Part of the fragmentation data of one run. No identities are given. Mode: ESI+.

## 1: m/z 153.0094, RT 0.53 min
78.997 306
79.021 365
90.948 185
97.008 999
101.016 279
104.996 88
106.964 99
109.010 109
110.019 279
123.006 228
139.004 118
140.979 161
141.017 242
150.959 124

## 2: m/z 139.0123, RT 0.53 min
75.958 64
78.999 367
88.991 219
90.978 311
97.008 999
101.994 75
104.959 107
115.012 80
120.993 48
122.972 245
125.957 135
127.969 75

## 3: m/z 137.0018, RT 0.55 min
72.994 75
77.986 172
86.002 159
86.992 999
87.996 210
95.009 975
95.981 118
95.999 593
100.990 61
103.996 72
104.016 655
105.007 125
106.999 87
116.005 265

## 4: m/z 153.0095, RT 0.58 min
78.993 240
79.013 114
97.007 999
104.991 191
110.020 675
115.018 120
118.014 185
122.969 599
123.006 195
132.954 110
140.978 251
141.016 240
141.987 318
142.995 158

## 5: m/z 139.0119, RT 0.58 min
78.997 757
79.022 126
86.999 148
88.964 61
96.005 72
97.007 999
98.011 81
98.997 203
104.013 71
118.017 58
123.980 117
126.996 53

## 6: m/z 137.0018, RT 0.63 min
70.981 110
77.990 348
79.019 91
86.004 513
86.991 742
95.007 999
95.998 820
103.977 91
104.016 639
105.009 101
107.008 132
109.996 106
116.003 99
120.963 241

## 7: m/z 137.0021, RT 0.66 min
76.996 105
77.988 160
78.994 103
85.986 95
86.001 456
86.992 999
87.992 124
95.009 775
95.113 160
96.001 701
97.004 150
104.014 541
116.008 242
118.950 209

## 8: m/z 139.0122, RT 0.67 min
78.996 277
95.009 57
97.008 999
104.958 103
106.009 53
108.994 59
109.011 48
111.000 69
113.020 81
115.972 72
118.016 116
120.991 87
122.950 75
122.966 110

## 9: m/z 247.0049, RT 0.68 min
109.976 99
125.003 137
140.996 179
143.012 427
143.983 273
153.895 306
159.007 999
168.917 246
168.991 336
171.905 271
186.928 515
187.003 366
189.914 138
204.945 88

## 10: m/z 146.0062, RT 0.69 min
79.019 141
86.002 368
86.992 306
87.933 181
88.967 200
90.949 719
95.010 201
95.999 822
100.947 187
104.013 429
108.956 291
109.958 182
116.978 169
134.921 999

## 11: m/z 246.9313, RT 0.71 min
90.902 148
125.000 408
125.975 98
140.995 234
143.012 387
143.981 303
153.896 138
159.006 999
168.918 273
168.991 595
171.904 330
186.929 561
187.002 768
204.938 136

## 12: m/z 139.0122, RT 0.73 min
76.959 122
78.997 999
79.023 310
88.990 407
91.987 112
97.008 997
100.997 126
104.960 142
108.991 100
115.017 210
118.017 359
122.974 152
123.977 247
125.956 242

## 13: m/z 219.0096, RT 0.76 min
97.011 48
125.973 71
134.956 176
140.995 100
143.928 45
143.984 261
152.966 75
158.953 78
159.007 999
219.008 131

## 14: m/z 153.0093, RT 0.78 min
78.998 999
97.007 397
101.030 241
103.948 205
105.043 181
109.011 188
110.019 627
116.932 194
120.987 342
123.001 222
123.016 184
139.005 219
140.980 274
141.988 431

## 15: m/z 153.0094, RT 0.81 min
78.995 202
88.995 84
97.008 999
104.988 107
108.962 78
108.983 90
109.009 76
111.018 74
132.015 78
139.003 115
140.978 172
141.016 82
141.987 117
150.957 116

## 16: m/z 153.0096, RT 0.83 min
78.996 227
79.018 93
90.950 117
97.007 999
101.015 115
104.996 187
108.964 196
110.017 206
118.015 199
123.004 98
132.015 97
138.997 264
140.981 353
141.016 166

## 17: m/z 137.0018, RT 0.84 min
74.012 147
77.987 186
78.976 81
86.002 69
86.992 683
87.999 228
95.009 999
95.998 871
97.003 113
100.035 109
104.016 283
106.999 110
108.013 69
116.008 132

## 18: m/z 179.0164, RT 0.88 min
90.948 109
101.002 999
110.004 202
120.941 112
131.992 94
134.954 336
138.951 94
140.011 303
142.976 216
143.981 104
152.969 435
159.005 345
168.961 112
174.988 110

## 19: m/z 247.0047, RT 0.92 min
99.001 80
105.032 79
125.004 258
141.009 178
143.011 649
143.984 335
153.894 190
159.007 999
168.917 366
168.991 255
171.904 494
186.928 510
187.003 852
204.938 204

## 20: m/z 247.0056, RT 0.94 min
87.905 80
90.902 185
125.001 266
125.975 84
140.992 119
143.012 409
143.983 233
153.892 144
159.006 999
168.918 212
168.992 320
171.905 344
186.927 641
187.002 385

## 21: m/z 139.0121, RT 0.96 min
78.996 265
79.022 74
86.993 74
90.976 87
97.008 999
100.991 62
116.973 60
122.968 94

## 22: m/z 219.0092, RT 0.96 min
78.998 52
79.017 50
90.949 45
97.007 72
125.972 88
134.959 171
140.995 90
143.983 219
144.966 42
152.966 98
159.007 999
200.999 44
219.009 116

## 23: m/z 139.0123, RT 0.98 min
70.975 57
78.995 351
88.990 86
96.003 71
97.008 999
108.988 96
109.010 83
111.961 43
115.007 70
118.021 112
120.989 70
123.924 57
124.985 62
125.957 83

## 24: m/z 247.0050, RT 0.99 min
90.903 93
125.003 246
127.987 87
140.993 93
143.012 455
143.984 269
153.895 69
159.008 999
168.918 249
168.992 335
171.903 338
186.926 457
187.002 516
188.006 66

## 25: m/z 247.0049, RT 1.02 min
90.904 113
125.001 241
125.972 74
140.994 164
143.014 304
143.983 285
153.896 172
159.007 999
168.916 140
168.990 263
171.904 200
186.928 274
187.000 341
204.940 112

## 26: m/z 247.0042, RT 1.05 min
90.902 242
97.008 152
125.002 348
140.996 162
143.012 631
143.984 447
153.895 412
159.007 999
168.918 272
168.990 335
171.906 678
186.928 571
187.002 748
189.916 208

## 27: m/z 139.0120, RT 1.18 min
78.996 421
79.018 137
86.992 115
88.000 156
88.990 178
97.008 999
97.996 107
103.001 174
106.974 140
115.011 148
116.970 101
118.016 232
124.987 95
125.957 93

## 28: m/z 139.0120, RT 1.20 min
76.961 106
78.994 232
87.002 99
88.991 134
94.975 114
96.005 143
97.008 999
109.012 176
115.018 125
115.973 147
118.017 97
118.985 184
120.960 108
122.968 112

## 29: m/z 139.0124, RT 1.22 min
78.998 312
79.020 223
87.994 217
96.009 142
96.940 122
97.009 999
97.999 96
99.000 117
101.002 76
104.962 102
111.984 85
114.022 127
117.017 111
119.960 111

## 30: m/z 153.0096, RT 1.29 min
76.964 141
78.995 249
89.903 86
90.946 100
97.007 999
104.986 92
105.998 140
108.984 98
123.005 230
126.971 95
138.987 135
140.978 590
141.018 577
148.930 140

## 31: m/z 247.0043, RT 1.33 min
72.900 88
90.904 147
125.002 170
140.994 155
143.013 410
143.984 435
153.896 122
159.008 999
168.916 279
168.990 256
171.903 351
171.975 86
186.929 295
187.002 611

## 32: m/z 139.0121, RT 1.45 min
78.998 493
88.992 183
97.007 999
98.002 109
104.960 51
109.008 126
110.008 75
116.938 86
117.010 52
118.003 80
120.025 100
122.972 163
135.934 85

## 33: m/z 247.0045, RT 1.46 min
90.902 118
108.914 132
125.001 351
125.969 214
140.998 290
143.013 477
143.983 443
153.890 131
159.008 999
168.919 134
168.993 327
171.903 383
186.927 520
187.000 756

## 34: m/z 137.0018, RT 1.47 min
77.989 225
81.017 111
86.003 201
86.992 801
87.931 166
87.996 289
94.915 153
95.009 999
95.998 347
97.003 131
104.016 384
116.006 119
117.999 115
125.012 113

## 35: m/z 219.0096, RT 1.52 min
79.026 49
134.956 223
140.997 306
143.928 50
143.983 345
152.968 103
159.007 999
168.961 42
196.959 69
219.011 98

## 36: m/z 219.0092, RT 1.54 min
79.016 70
88.990 48
102.932 45
118.939 47
134.957 205
138.953 77
140.997 261
143.931 51
143.985 442
150.952 55
152.967 164
159.008 999
196.948 67
219.010 265

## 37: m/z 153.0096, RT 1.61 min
70.944 104
72.938 216
74.977 98
78.992 163
79.021 153
91.955 75
97.007 999
104.994 169
110.017 91
118.020 97
122.969 84
123.010 169
140.981 381
141.019 161

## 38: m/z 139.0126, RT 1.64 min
78.996 175
86.974 65
87.013 100
88.990 123
96.983 54
97.007 999
101.006 60
105.000 236
109.011 63
115.016 61
118.012 69
122.968 107
123.977 213
127.001 58

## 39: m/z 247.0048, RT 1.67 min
78.997 112
90.902 348
124.999 241
140.997 294
143.013 661
143.982 422
153.893 301
159.007 999
168.918 320
168.990 377
171.905 582
186.925 475
187.003 411
189.916 125

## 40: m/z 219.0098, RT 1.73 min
92.986 43
97.007 43
119.936 71
120.985 44
125.973 44
134.959 184
140.996 133
143.984 479
152.964 89
157.014 49
159.007 999
161.984 53
201.011 50
219.009 75

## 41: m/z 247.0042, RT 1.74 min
90.904 173
108.915 195
125.001 131
125.970 78
140.996 428
143.012 573
143.985 197
153.892 280
159.008 999
168.920 192
168.991 260
171.905 315
186.928 547
187.002 611

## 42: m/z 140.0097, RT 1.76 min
80.991 88
90.991 107
96.007 108
97.006 999
98.954 81
99.002 408
110.012 95
119.013 91
124.998 101
136.960 47

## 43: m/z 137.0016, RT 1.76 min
77.001 112
77.985 77
85.972 115
86.003 199
86.993 999
87.928 89
87.992 66
95.009 424
95.999 667
97.005 99
104.015 374
109.986 70
116.004 78
125.009 189

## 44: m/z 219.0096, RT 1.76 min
125.972 61
134.957 104
139.003 50
140.997 124
143.984 406
158.953 50
159.007 999
219.009 84

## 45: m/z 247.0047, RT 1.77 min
90.905 366
125.001 299
140.995 271
141.019 119
143.012 510
143.983 464
153.892 390
159.006 999
168.918 320
168.992 211
171.906 633
186.928 868
187.002 828
204.942 94

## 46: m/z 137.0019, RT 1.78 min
76.998 72
77.965 53
77.989 361
80.012 52
85.982 59
86.002 258
86.992 681
88.004 52
95.009 999
95.999 580
96.995 57
104.014 448
116.009 82
120.964 40

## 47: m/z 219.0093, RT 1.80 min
79.020 108
80.994 43
97.008 58
117.018 44
134.957 62
140.995 174
141.987 45
143.984 308
152.971 70
159.007 999
178.948 67
219.010 138

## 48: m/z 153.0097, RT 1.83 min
78.996 520
79.020 198
88.990 188
97.007 999
101.014 269
109.013 195
115.018 180
122.997 208
123.009 243
138.999 178
140.982 234
141.019 269
141.987 243
150.963 172

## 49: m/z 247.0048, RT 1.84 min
90.903 262
125.003 252
125.972 154
140.996 317
143.013 403
143.981 231
153.894 299
159.007 999
168.918 317
168.995 294
171.903 403
186.927 542
187.002 974
189.916 190

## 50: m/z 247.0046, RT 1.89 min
90.903 87
125.001 256
140.996 224
143.013 304
143.983 382
153.895 129
159.007 999
168.917 200
168.992 339
171.905 215
186.927 518
187.004 487
189.917 151
204.937 77

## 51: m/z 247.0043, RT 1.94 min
90.904 196
108.914 150
125.002 161
140.997 184
143.011 368
143.984 227
153.894 183
159.007 999
168.918 453
168.990 312
171.905 516
186.927 372
187.002 797
204.939 144

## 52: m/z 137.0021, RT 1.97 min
76.998 117
77.987 480
78.011 61
80.015 78
86.003 145
86.993 722
95.008 999
95.999 595
97.004 120
102.954 90
104.013 517
105.010 109
108.008 56
116.005 221

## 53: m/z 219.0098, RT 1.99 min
78.993 88
79.020 80
97.007 90
99.002 145
120.028 56
122.989 86
125.975 65
138.952 73
140.996 232
143.983 683
157.011 67
159.008 999
201.003 68
219.010 165

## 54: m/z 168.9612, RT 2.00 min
72.940 125
87.905 391
90.947 317
92.991 134
93.018 120
101.003 999
101.997 207
103.001 163
106.960 175
109.018 211
110.091 117
141.000 229
143.013 208
159.009 182

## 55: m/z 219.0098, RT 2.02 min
97.012 76
99.004 133
110.985 64
120.943 57
134.957 76
140.998 112
143.983 331
159.008 999

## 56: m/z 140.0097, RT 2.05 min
80.990 501
97.007 743
99.004 999
101.996 382
109.000 222
110.007 302
115.030 309
116.994 144
122.984 224
123.977 285
124.965 659
124.999 211

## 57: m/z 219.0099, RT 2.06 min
97.008 118
98.022 50
99.005 137
107.962 60
125.970 52
134.955 52
140.971 56
140.995 391
142.974 59
143.983 616
153.826 62
158.953 61
159.008 999
219.013 190

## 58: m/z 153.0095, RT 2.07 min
74.927 294
78.999 327
79.020 394
90.979 213
97.006 999
101.014 471
104.996 252
109.011 529
110.018 410
123.009 610
132.015 254
140.979 566
141.013 211
142.996 183

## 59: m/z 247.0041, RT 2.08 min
90.905 198
125.003 154
139.006 93
140.996 252
143.011 550
143.983 201
153.894 407
159.007 999
168.916 278
168.994 151
171.905 618
186.926 436
187.004 433
189.914 97

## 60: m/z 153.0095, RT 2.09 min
72.936 88
77.018 115
78.999 218
90.979 106
97.007 999
101.014 130
104.993 102
109.011 219
110.021 247
118.017 110
120.990 108
123.011 126
141.016 502
141.986 115

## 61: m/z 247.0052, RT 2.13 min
90.904 291
125.000 287
125.973 119
126.925 136
140.997 275
143.010 574
143.985 260
153.894 237
159.007 999
168.918 466
168.994 424
171.903 422
186.929 618
187.001 847

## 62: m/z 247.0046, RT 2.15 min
125.001 258
127.986 91
140.993 164
143.012 342
143.984 210
153.894 291
159.007 999
168.919 260
168.991 243
171.904 418
186.929 732
187.001 665
189.915 169
204.928 93

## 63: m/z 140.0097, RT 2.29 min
78.991 240
80.991 244
92.987 374
94.967 342
97.007 999
97.995 368
99.005 843
101.997 422
109.001 214
110.985 201
118.993 205
120.020 180
123.969 253
124.965 686

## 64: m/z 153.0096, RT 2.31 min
70.066 172
74.934 148
78.996 381
90.979 133
97.009 999
101.014 183
101.123 130
109.009 133
110.018 239
123.009 410
140.980 378
141.014 190
141.989 327
150.953 173

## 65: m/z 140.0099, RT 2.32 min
72.989 261
80.990 434
88.974 399
95.009 353
97.003 999
99.002 990
102.940 335
104.958 291
110.012 300
117.016 688
124.963 633
125.960 177

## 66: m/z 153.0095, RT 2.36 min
72.937 102
78.996 532
79.020 105
97.007 999
99.931 96
100.943 76
101.014 95
104.957 149
122.968 98
123.010 163
139.003 188
140.980 145
141.020 117
141.988 121

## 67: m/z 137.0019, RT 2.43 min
71.007 48
76.997 226
77.986 306
79.985 60
86.002 275
86.992 919
87.994 87
92.889 55
95.009 999
95.998 780
97.003 90
104.014 413
116.006 183
118.991 55

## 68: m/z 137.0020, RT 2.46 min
77.990 78
86.002 209
86.992 607
87.927 52
87.997 78
95.008 999
95.999 853
97.007 72
104.013 301
108.009 57
108.958 46
116.006 161
125.013 63

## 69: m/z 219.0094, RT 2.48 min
80.993 48
99.006 44
100.948 48
120.990 75
134.954 59
140.995 135
143.983 275
145.979 60
158.958 99
159.009 999
168.962 50
201.007 49
203.988 43
219.011 103

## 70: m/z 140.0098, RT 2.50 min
78.996 316
80.021 241
86.991 145
87.990 210
88.969 120
88.988 128
89.982 147
95.999 138
97.008 843
99.004 999
104.001 128
116.964 135
117.004 123
134.978 100

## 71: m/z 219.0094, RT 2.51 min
79.022 87
89.994 68
90.951 47
90.986 45
99.005 115
115.059 44
120.909 48
125.975 88
134.957 85
141.000 294
143.983 468
152.966 151
159.007 999
219.011 177

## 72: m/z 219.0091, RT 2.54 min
97.009 89
122.990 83
125.973 55
134.962 81
140.997 277
142.975 77
143.984 255
152.966 72
158.969 49
159.008 999
200.997 45
203.989 51

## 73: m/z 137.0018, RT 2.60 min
76.999 72
77.987 287
86.003 110
86.993 817
88.000 56
95.009 999
95.998 486
104.014 417
105.005 52
106.982 78
116.008 196
117.004 54
120.964 58
125.011 65

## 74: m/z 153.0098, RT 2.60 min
78.998 108
87.906 89
88.991 112
89.903 82
90.947 76
90.980 94
97.007 999
101.016 226
104.994 91
110.021 163
118.015 85
122.967 79
123.012 86
140.982 245

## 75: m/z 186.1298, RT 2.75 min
77.006 92
79.020 999
93.038 117
97.042 102
99.059 95
106.958 142
115.060 110
118.974 144
136.915 114
144.918 95
155.955 112
158.939 139
159.007 559
164.980 113

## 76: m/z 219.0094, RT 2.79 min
91.057 82
97.007 98
99.003 89
125.974 85
134.958 86
140.997 97
143.983 473
152.965 66
159.007 999
161.993 56
176.982 50
200.998 92
219.010 157

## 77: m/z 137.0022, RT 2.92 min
77.988 110
86.004 232
86.993 999
87.989 50
89.999 58
95.009 786
95.999 799
97.996 48
99.004 60
104.014 486
107.994 69
116.005 48
118.939 85
120.963 94

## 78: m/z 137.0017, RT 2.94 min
74.897 40
76.997 82
77.987 91
86.004 213
86.992 615
95.010 999
95.999 699
97.000 44
102.952 55
104.015 336
108.013 71
116.004 78

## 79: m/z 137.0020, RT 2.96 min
77.988 330
86.003 219
86.992 575
95.009 999
95.998 715
97.001 74
99.004 64
102.954 61
104.015 209
125.009 44

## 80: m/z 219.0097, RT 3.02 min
79.022 70
80.990 94
91.052 116
97.007 190
99.003 197
125.972 90
134.955 131
140.998 153
143.982 779
152.966 148
156.961 74
159.007 999
168.966 83
201.000 137

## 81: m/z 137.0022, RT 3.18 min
72.940 56
77.966 56
77.987 364
83.013 46
86.004 339
86.057 66
86.994 880
87.109 56
87.986 56
95.010 999
95.107 47
95.998 675
99.000 58
104.014 474

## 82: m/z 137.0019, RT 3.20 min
69.990 72
77.988 493
86.004 182
86.993 900
87.992 55
88.999 57
91.986 66
95.009 946
95.974 69
95.999 999
97.002 93
102.958 86
104.013 792
118.994 69

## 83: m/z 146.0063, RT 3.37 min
71.929 172
72.106 259
76.998 268
86.003 298
86.992 532
87.120 220
95.008 929
96.003 673
101.077 215
104.016 999
123.963 207
131.939 300
132.922 152
138.854 422

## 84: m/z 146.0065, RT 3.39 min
76.997 199
77.988 119
86.003 314
87.995 172
95.011 999
104.014 271
116.007 105
116.979 104
117.000 139
125.964 134

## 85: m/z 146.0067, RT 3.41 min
71.922 72
86.992 363
87.999 75
90.948 109
95.010 999
95.998 242
96.997 82
100.947 79
104.015 300
108.959 66
116.003 157
117.997 140
120.960 77
123.968 92

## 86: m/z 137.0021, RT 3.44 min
75.989 54
77.986 235
86.004 339
86.993 748
95.009 691
95.998 999
97.006 150
104.014 370
107.000 54
108.011 51

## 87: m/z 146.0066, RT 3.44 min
86.002 577
86.979 171
86.993 421
90.949 260
91.053 275
94.976 59
95.010 999
95.989 242
97.996 195
104.013 293
108.956 107
116.007 590
129.071 145
134.912 306

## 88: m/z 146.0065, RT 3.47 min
70.955 292
86.003 440
86.993 709
95.008 576
95.996 776
96.997 669
104.012 774
116.012 999
118.990 280
119.014 423
123.991 332
124.937 265
134.879 375
134.919 592

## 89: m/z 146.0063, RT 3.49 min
72.939 252
86.003 495
86.988 190
89.966 153
92.971 147
93.991 146
94.059 113
95.009 905
95.997 505
99.009 325
104.015 999
108.960 185
116.004 179
134.920 159

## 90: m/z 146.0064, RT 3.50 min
76.998 146
77.986 150
86.991 571
87.913 61
95.008 999
95.980 188
95.999 477
104.013 485
108.009 154
116.008 341
118.941 138
134.923 326
138.971 188

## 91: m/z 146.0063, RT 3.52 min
76.999 113
77.983 154
86.992 648
87.870 79
90.983 183
95.008 999
96.000 125
104.015 343
107.004 179
117.909 66
120.961 69
125.012 133
132.936 72

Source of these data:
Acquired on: Maxis II HD Bruker q-TOF
Run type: standard
Project: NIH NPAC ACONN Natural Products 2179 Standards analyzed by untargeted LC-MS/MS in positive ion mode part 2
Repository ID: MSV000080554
